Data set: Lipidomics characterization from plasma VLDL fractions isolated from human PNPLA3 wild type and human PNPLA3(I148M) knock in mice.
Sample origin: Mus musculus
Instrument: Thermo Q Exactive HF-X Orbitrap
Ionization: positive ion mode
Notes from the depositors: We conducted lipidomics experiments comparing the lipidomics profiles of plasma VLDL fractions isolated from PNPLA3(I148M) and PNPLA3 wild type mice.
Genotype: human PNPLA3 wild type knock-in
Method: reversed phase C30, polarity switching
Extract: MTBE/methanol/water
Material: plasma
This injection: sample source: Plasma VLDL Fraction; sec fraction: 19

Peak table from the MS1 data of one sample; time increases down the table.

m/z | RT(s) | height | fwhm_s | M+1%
247.4674 | 1111 | 2.5e5 | 4 | -
469.3931 | 1111 | 2.5e5 | 17 | -
1032.9796 | 1112 | 8.1e5 | 4 | 49
1007.8441 | 1112 | 7.0e5 | 4 | -
1035.9761 | 1112 | 6.7e5 | 6 | 58
992.9548 | 1112 | 6.7e5 | 5 | -
991.9467 | 1112 | 6.5e5 | 6 | -
224.8525 | 1112 | 4.8e5 | 9 | -
1006.9666 | 1112 | 4.7e5 | 4 | 75
1122.0503 | 1112 | 4.1e5 | 4 | -
425.3664 | 1112 | 3.3e5 | 11 | -
1005.9647 | 1112 | 3.2e5 | 4 | -
645.6320 | 1112 | 2.9e5 | 16 | -
247.7111 | 1112 | 2.9e5 | 5 | -
201.1597 | 1112 | 2.8e5 | 41 | -
295.2488 | 1112 | 2.5e5 | 9 | -
351.3295 | 1112 | 2.5e5 | 10 | -
791.6898 | 1112 | 2.2e5 | 27 | -
279.1816 | 1112 | 2.2e5 | 13 | -
290.2336 | 1112 | 3.0e5 | 99 | -
210.1793 | 1112 | 2.8e5 | 3 | -
536.5031 | 1112 | 2.5e5 | 9 | -
248.1867 | 1112 | 2.3e5 | 24 | -
966.8687 | 1113 | 6.5e5 | 6 | -
659.5140 | 1113 | 3.0e5 | 40 | -
345.1881 | 1113 | 2.3e5 | 6 | -
1351.2008 | 1114 | 6.9e5 | 6 | 64
965.8655 | 1114 | 6.6e5 | 6 | -
313.9960 | 1114 | 2.6e5 | 12 | -
1310.1691 | 1115 | 1.2e6 | 6 | 108
1325.1916 | 1115 | 8.8e5 | 5 | 95
987.8457 | 1115 | 6.4e5 | 6 | 57
1350.1993 | 1115 | 5.0e5 | 5 | -
1304.0879 | 1115 | 4.9e5 | 10 | 91
1440.2672 | 1115 | 4.7e5 | 5 | 105
1324.1844 | 1115 | 4.3e5 | 5 | -
982.8916 | 1115 | 3.4e5 | 5 | -
388.2539 | 1115 | 3.1e5 | 58 | -
265.0033 | 1115 | 2.7e5 | 11 | -
643.6501 | 1115 | 2.3e5 | 7 | -
339.0512 | 1115 | 2.2e5 | 7 | -
1199.3541 | 1116 | 5.0e5 | 5 | 80
1182.3416 | 1116 | 3.6e5 | 4 | 82
628.4995 | 1117 | 4.5e5 | 51 | -
551.5413 | 1117 | 3.7e5 | 97 | -
1155.3276 | 1117 | 3.1e5 | 4 | 115
409.2547 | 1117 | 2.2e5 | 4 | -
203.1389 | 1117 | 2.2e5 | 7 | -
537.5254 | 1118 | 8.2e5 | 90 | -
261.0657 | 1118 | 3.1e5 | 85 | -
232.1545 | 1119 | 2.7e5 | 12 | -
265.2022 | 1119 | 2.4e5 | 26 | -
1281.1436 | 1119 | 5.0e5 | 6 | 91
1286.0958 | 1119 | 4.2e5 | 9 | 119
906.8488 | 1120 | 5.4e5 | 6 | 52
1264.1161 | 1120 | 5.0e5 | 5 | 109
705.5909 | 1120 | 3.8e5 | 93 | -
745.6959 | 1120 | 3.2e5 | 68 | -
757.6932 | 1120 | 3.1e5 | 31 | -
590.5307 | 1121 | 2.5e5 | 25 | -
758.2219 | 1121 | 2.4e5 | 21 | -
1017.8941 | 1122 | 1.1e6 | 6 | 67
975.9431 | 1122 | 5.5e5 | 5 | -
726.6110 | 1122 | 4.1e5 | 83 | -
272.1548 | 1122 | 3.7e5 | 312 | -
631.6137 | 1122 | 2.5e5 | 9 | -
293.2697 | 1122 | 2.5e5 | 47 | -
309.2277 | 1123 | 2.2e5 | 11 | -
282.1173 | 1123 | 2.2e5 | 12 | -
1565.4767 | 1124 | 3.0e5 | 3 | 89
229.1658 | 1124 | 2.7e5 | 32 | -
327.1775 | 1124 | 2.7e5 | 19 | -
517.5095 | 1125 | 9.6e5 | 102 | 44
1503.4639 | 1125 | 4.0e5 | 5 | 94
224.1757 | 1125 | 3.7e5 | 169 | -
227.1865 | 1125 | 2.9e5 | 72 | -
295.1877 | 1125 | 2.8e5 | 39 | -
283.2127 | 1125 | 2.6e5 | 16 | -
548.5597 | 1125 | 2.3e5 | 6 | -
483.2716 | 1125 | 2.3e5 | 7 | -
577.5478 | 1126 | 7.3e5 | 48 | -
443.1829 | 1126 | 5.0e5 | 114 | -
213.0868 | 1126 | 3.4e5 | 126 | -
730.6593 | 1126 | 3.1e5 | 26 | -
679.6358 | 1126 | 3.0e5 | 26 | -
1440.4416 | 1126 | 3.0e5 | 5 | 102
227.2117 | 1126 | 2.6e5 | 13 | -
268.1020 | 1126 | 2.3e5 | 16 | -
705.6892 | 1126 | 2.2e5 | 7 | -
327.0081 | 1126 | 2.2e5 | 8 | -
746.7583 | 1126 | 2.2e5 | 4 | -
744.6739 | 1127 | 3.3e5 | 42 | -
212.1586 | 1127 | 2.9e5 | 64 | -
681.5946 | 1127 | 2.7e5 | 14 | -
313.9960 | 1127 | 2.5e5 | 25 | -
769.6927 | 1127 | 2.5e5 | 9 | -
265.2385 | 1127 | 2.5e5 | 7 | -
646.5922 | 1128 | 1.2e6 | 8 | 44
588.5909 | 1128 | 2.5e5 | 17 | -
668.5747 | 1128 | 2.4e5 | 3 | -
250.1777 | 1129 | 9.5e5 | 347 | -
647.5614 | 1129 | 7.6e5 | 9 | 49
607.5657 | 1129 | 6.9e5 | 7 | -
341.3050 | 1130 | 4.3e5 | 7 | -
237.1335 | 1130 | 2.6e5 | 17 | -
301.1618 | 1130 | 2.4e5 | 34 | -
309.1304 | 1130 | 2.3e5 | 13 | -
642.6030 | 1131 | 6.6e5 | 8 | 47
547.5566 | 1131 | 5.3e5 | 38 | -
265.0034 | 1131 | 2.2e5 | 5 | -
1069.3511 | 1132 | 6.4e5 | 5 | 79
829.6602 | 1132 | 3.2e5 | 6 | 70
739.7033 | 1132 | 2.8e5 | 17 | -
1068.3489 | 1133 | 4.5e5 | 5 | -
981.8993 | 1133 | 4.0e5 | 5 | 88
289.1621 | 1133 | 2.6e5 | 22 | -
633.5779 | 1134 | 4.5e5 | 27 | -
812.6984 | 1134 | 4.0e5 | 5 | -
631.6136 | 1134 | 3.3e5 | 6 | -
207.0853 | 1134 | 3.2e5 | 33 | -
814.7142 | 1134 | 2.9e5 | 33 | -
280.0966 | 1134 | 2.7e5 | 14 | -
1072.9425 | 1134 | 2.6e5 | 19 | -
996.9140 | 1134 | 3.0e5 | 4 | -
662.6101 | 1135 | 3.1e5 | 90 | -
548.5596 | 1135 | 2.9e5 | 12 | -
212.1493 | 1135 | 2.8e5 | 62 | -
232.1544 | 1135 | 2.5e5 | 8 | -
313.1167 | 1135 | 2.3e5 | 20 | -
339.1773 | 1135 | 2.2e5 | 9 | -
337.2344 | 1136 | 2.4e5 | 16 | -
791.6895 | 1136 | 2.4e5 | 4 | -
409.1980 | 1136 | 2.4e5 | 15 | -
280.1760 | 1136 | 2.3e5 | 13 | -
313.1617 | 1136 | 2.2e5 | 26 | -
1255.3615 | 1137 | 3.6e5 | 4 | 94
765.7191 | 1137 | 3.1e5 | 20 | -
452.3579 | 1137 | 2.6e5 | 9 | -
1273.3725 | 1138 | 5.6e5 | 3 | 78
1257.3607 | 1138 | 5.0e5 | 4 | 60
1230.3467 | 1138 | 4.1e5 | 5 | 81
1229.3463 | 1138 | 3.3e5 | 3 | -
1271.3764 | 1138 | 2.6e5 | 3 | -
735.6353 | 1139 | 4.1e5 | 18 | 58
761.6723 | 1139 | 4.1e5 | 25 | -
437.1933 | 1139 | 3.0e5 | 74 | -
249.1706 | 1139 | 2.6e5 | 76 | -
202.1437 | 1139 | 2.5e5 | 16 | -
760.8634 | 1140 | 4.1e5 | 4 | -
283.2243 | 1140 | 4.1e5 | 98 | -
269.1970 | 1140 | 2.7e5 | 44 | -
268.1398 | 1140 | 2.3e5 | 24 | -
275.1231 | 1141 | 5.1e5 | 113 | -
239.0800 | 1142 | 2.8e5 | 46 | -
240.1454 | 1142 | 2.6e5 | 9 | -
643.5930 | 1142 | 4.8e5 | 10 | 44
719.6493 | 1142 | 2.4e5 | 11 | -
369.2976 | 1142 | 2.3e5 | 24 | -
328.2538 | 1143 | 4.6e5 | 297 | -
996.9162 | 1143 | 4.0e5 | 5 | -
813.6661 | 1143 | 3.5e5 | 6 | -
311.2556 | 1143 | 3.0e5 | 20 | -
1296.1721 | 1143 | 2.6e5 | 5 | -
230.2478 | 1143 | 2.6e5 | 12 | -
620.6209 | 1144 | 3.7e5 | 25 | 58
1294.1633 | 1144 | 3.4e5 | 10 | -
1018.8973 | 1144 | 3.0e5 | 3 | -
645.6316 | 1144 | 2.4e5 | 30 | -
607.6050 | 1145 | 4.5e5 | 94 | -
712.6806 | 1146 | 3.5e5 | 6 | -
740.5776 | 1146 | 3.1e5 | 48 | -
237.1334 | 1146 | 2.9e5 | 19 | -
268.1020 | 1146 | 2.6e5 | 23 | -
690.6413 | 1146 | 2.5e5 | 30 | -
341.1932 | 1146 | 2.5e5 | 36 | -
510.4037 | 1146 | 2.2e5 | 13 | -
425.3662 | 1147 | 2.5e5 | 11 | -
546.2855 | 1147 | 2.3e5 | 31 | -
309.2277 | 1147 | 2.2e5 | 5 | -
219.0858 | 1147 | 2.2e5 | 24 | -
265.1656 | 1148 | 2.9e5 | 41 | -
204.1173 | 1148 | 2.8e5 | 136 | -
483.2719 | 1148 | 2.5e5 | 32 | -
672.6275 | 1148 | 2.4e5 | 4 | -
1579.4781 | 1148 | 2.2e5 | 3 | -
650.6455 | 1148 | 4.3e5 | 5 | -
551.2405 | 1148 | 3.0e5 | 40 | -
307.2488 | 1148 | 2.2e5 | 17 | -
393.3330 | 1148 | 2.2e5 | 8 | -
940.7391 | 1149 | 6.9e5 | 6 | 61
632.6350 | 1149 | 3.6e5 | 4 | -
294.1548 | 1149 | 3.2e5 | 78 | -
681.5945 | 1149 | 2.9e5 | 26 | -
257.1606 | 1149 | 2.7e5 | 17 | -
737.5745 | 1150 | 5.7e5 | 6 | -
743.6779 | 1150 | 3.6e5 | 107 | -
205.0747 | 1150 | 2.6e5 | 49 | -
414.2697 | 1150 | 2.3e5 | 13 | -
787.6571 | 1151 | 6.2e5 | 6 | -
271.2266 | 1151 | 3.5e5 | 195 | -
